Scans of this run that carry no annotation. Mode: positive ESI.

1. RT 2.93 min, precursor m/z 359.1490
{327.1223;48  313.1431;60  313.1064;100  299.1273;40  283.0960;30  253.1219;42  253.0856;99  240.0778;38  181.0495;32  121.0285;39}

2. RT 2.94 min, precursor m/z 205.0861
{205.0855;8  190.0624;14  173.0596;57  161.0596;6  155.0602;21  146.0681;6  145.0648;100  117.0701;45  115.0545;9  84.9602;7}

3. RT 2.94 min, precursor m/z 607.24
{275.0910;6  233.1165;5  215.1066;7  186.0848;5  185.0807;100  184.0729;10  169.0492;10  154.0627;7  153.0545;41  125.0594;5}

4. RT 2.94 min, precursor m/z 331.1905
{316.0894;21  313.1795;100  295.1688;22  267.1740;16  225.1632;27  213.1273;17  211.1116;16  185.1322;17  183.1167;14  171.1166;40}

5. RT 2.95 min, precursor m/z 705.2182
{303.0859;52  221.0805;21  181.0494;54  167.0701;34  165.0546;12  163.0387;13  151.0389;100  147.0438;15  139.0384;17  123.0441;31}

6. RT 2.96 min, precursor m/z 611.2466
{611.2452;12  415.1703;8  414.1639;38  413.1560;18  399.1414;13  217.0833;36  204.0749;8  203.0676;45  190.0555;5  189.0520;100}

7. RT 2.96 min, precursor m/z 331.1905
{315.1948;33  314.1827;44  313.1792;100  225.1635;33  215.1429;59  213.1275;32  197.1322;25  185.1324;24  173.0959;23  171.1166;52}

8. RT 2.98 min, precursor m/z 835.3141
{429.1518;24  426.1587;5  425.1563;37  415.1363;18  412.1484;6  218.0544;4  206.0502;5  205.0468;100}

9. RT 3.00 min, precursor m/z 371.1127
{181.0492;25  167.0337;7  149.0232;9  131.0490;100  103.0544;13  91.0544;6}

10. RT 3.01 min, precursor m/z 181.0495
{181.0492;32  167.0336;14  157.0108;5  153.0544;100  149.0231;55  121.0284;71  97.0651;6  93.0338;23  79.0547;5  65.0391;8}

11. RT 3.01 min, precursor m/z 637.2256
{413.1551;11  412.1487;100  411.1400;12  397.1251;53  394.1381;42  383.1447;13  382.1381;29  381.1311;13  379.1146;21  363.1195;12}

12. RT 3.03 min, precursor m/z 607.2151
{413.1532;13  412.1489;100  411.1414;10  397.1256;44  394.1383;37  383.1471;11  382.1382;23  381.1303;11  379.1144;19  363.1200;11}

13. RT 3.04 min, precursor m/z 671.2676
{459.1613;9  444.1729;28  443.1670;100  429.1517;31  247.0938;55  234.0856;46  233.0781;82  232.0709;11  216.0755;9  189.0519;52}

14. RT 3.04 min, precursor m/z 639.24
{414.1646;18  413.1547;8  399.1414;9  383.1443;5  217.0832;31  204.0757;5  203.0677;38  190.0555;5  189.0519;100  159.0412;6}

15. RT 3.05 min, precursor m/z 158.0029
{146.9611;7  135.9452;15  128.9507;31  125.0025;100  115.9641;9  106.9921;95  97.0078;30  90.9480;6  78.9974;19  55.9350;24}

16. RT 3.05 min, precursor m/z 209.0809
{181.0856;14  177.0544;28  153.0908;17  149.0595;100  125.0597;22  121.0648;76  106.0415;57  93.0702;16  93.0338;31  91.0545;16}

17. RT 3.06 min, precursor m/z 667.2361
{667.2332;11  441.1472;12  440.1434;100  426.1237;4  425.1205;32  205.0465;10  203.0672;6}

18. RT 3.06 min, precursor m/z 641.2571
{641.2565;10  444.1748;23  429.1505;17  414.1601;12  413.1565;100  399.1411;37  247.0936;59  234.0855;45  233.0781;94  189.0520;60}

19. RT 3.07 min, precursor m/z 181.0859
{181.0856;39  157.0107;13  153.0908;17  149.0596;68  121.0649;100  106.0415;14  103.0545;19  93.0702;37  93.0338;18  91.0546;30}

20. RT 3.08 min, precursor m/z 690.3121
{303.0863;19  235.0953;12  209.0804;11  191.0701;100  181.0493;62  177.0547;14  167.0698;52  161.0593;11  151.0389;37  149.0594;16}

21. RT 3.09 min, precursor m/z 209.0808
{181.0856;17  177.0544;27  167.0701;31  150.0629;18  149.0596;100  125.0598;21  121.0649;76  106.0415;67  93.0338;32  91.0546;20}

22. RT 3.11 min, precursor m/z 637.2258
{637.2211;13  441.1457;8  440.1436;100  425.1199;32  410.1334;31  395.1107;10}

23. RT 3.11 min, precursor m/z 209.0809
{203.9383;34  177.0543;28  153.0908;19  149.0595;100  125.0597;21  121.0648;74  106.0415;58  93.0703;18  93.0338;35  91.0545;19}

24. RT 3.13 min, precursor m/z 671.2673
{444.1730;28  443.1665;92  429.1518;41  247.0937;69  234.0860;48  233.0778;100  232.0694;16  216.0744;8  205.0472;17  189.0518;58}

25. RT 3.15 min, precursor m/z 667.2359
{667.2274;13  544.0714;4  441.1497;7  440.1433;100  439.1346;14  425.1178;33  411.1395;5  205.0466;12  114.0910;5}

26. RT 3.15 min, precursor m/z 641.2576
{444.1743;21  429.1517;13  414.1586;9  413.1560;83  399.1407;28  247.0933;50  234.0852;41  233.0779;100  189.0519;56  114.0914;8}

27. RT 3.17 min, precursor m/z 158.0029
{146.9610;7  135.9451;14  128.9506;29  125.0024;100  115.9641;10  106.9921;95  97.0078;30  90.9480;5  78.9974;18  55.9350;24}

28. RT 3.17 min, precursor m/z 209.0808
{203.9379;28  181.0855;18  177.0543;36  153.0908;16  149.0594;100  125.0596;23  121.0648;76  106.0414;57  93.0338;29  55.0185;20}

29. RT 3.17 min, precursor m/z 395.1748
{312.1195;4  311.1165;53  182.1536;17  98.0966;100}

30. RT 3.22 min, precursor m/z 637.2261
{637.2230;12  441.1463;13  440.1426;100  425.1192;31  410.1318;13  133.0851;4  89.0599;17}

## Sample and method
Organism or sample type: Euphorbiaceae
Instrument: Q-Exactive Plus
Preparation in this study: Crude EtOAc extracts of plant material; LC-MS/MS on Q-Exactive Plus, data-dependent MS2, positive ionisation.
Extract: ethyl acetate
Setting: New Caledonia
Method: Q-Exactive Plus, ddMS2, positive mode
Material: plant crude extract
Dataset: New Caledonian Euphorbiaceae part2
Repository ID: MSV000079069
